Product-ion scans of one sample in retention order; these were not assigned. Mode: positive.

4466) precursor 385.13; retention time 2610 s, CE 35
{"masses": [317.10, 329.10, 370.14],
 "heights": [45, 100, 11]}

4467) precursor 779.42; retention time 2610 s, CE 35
{"masses": [469.25, 551.29, 681.49, 693.37, 761.39],
 "heights": [12, 12, 5, 100, 26]}

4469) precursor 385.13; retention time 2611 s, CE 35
{"masses": [317.07, 329.09, 370.12],
 "heights": [45, 100, 12]}

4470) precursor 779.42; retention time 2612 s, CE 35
{"masses": [469.24, 551.29, 681.46, 693.35, 695.41, 761.39],
 "heights": [15, 12, 6, 100, 5, 27]}

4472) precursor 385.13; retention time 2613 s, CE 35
{"masses": [317.08, 329.09, 370.14],
 "heights": [43, 100, 11]}

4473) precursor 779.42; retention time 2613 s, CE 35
{"masses": [469.28, 525.24, 551.46, 609.35, 681.40, 693.37, 695.41, 761.34],
 "heights": [16, 4, 9, 4, 6, 100, 10, 31]}

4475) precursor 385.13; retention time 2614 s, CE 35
{"masses": [317.07, 329.09, 370.14],
 "heights": [43, 100, 11]}

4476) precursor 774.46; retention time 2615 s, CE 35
{"masses": [267.16, 285.24, 461.36, 465.41, 479.35, 525.41, 540.90, 541.51, 543.38, 558.50, 559.50, 571.22, 575.74, 623.44, 702.50, 703.27, 705.27, 718.32, 719.21, 755.32, 756.34, 757.40],
 "heights": [8, 14, 28, 10, 59, 29, 11, 21, 100, 8, 29, 12, 10, 15, 8, 7, 30, 8, 11, 8, 27, 10]}

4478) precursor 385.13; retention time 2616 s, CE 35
{"masses": [317.11, 329.09, 370.14],
 "heights": [24, 100, 7]}

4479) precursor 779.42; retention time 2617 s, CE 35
{"masses": [469.28, 525.38, 535.33, 551.35, 609.35, 663.39, 677.39, 681.47, 693.37, 695.41, 733.47, 760.58, 761.42],
 "heights": [21, 13, 7, 15, 10, 7, 9, 9, 100, 29, 4, 6, 36]}

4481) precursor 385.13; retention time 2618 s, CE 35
{"masses": [317.10, 329.11],
 "heights": [6, 100]}

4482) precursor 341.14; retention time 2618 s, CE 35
{"masses": [153.02, 179.05, 189.19, 215.14, 221.11, 267.07, 285.07, 299.19],
 "heights": [8, 47, 5, 7, 4, 47, 100, 5]}

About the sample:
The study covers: Glycyrrhiza glabra, Glycyrrhiza pallidiflora, Glycyrrhiza uralensis
MS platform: LTQ-FT (Thermo Fisher Scientific)
This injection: organism: Glycyrrhiza uralensis; tissue: leaf; isolate: KDRI2022_SE34_GU0001
Project: Comparison of leaf metabolits among Glycyrrhiza species
Repository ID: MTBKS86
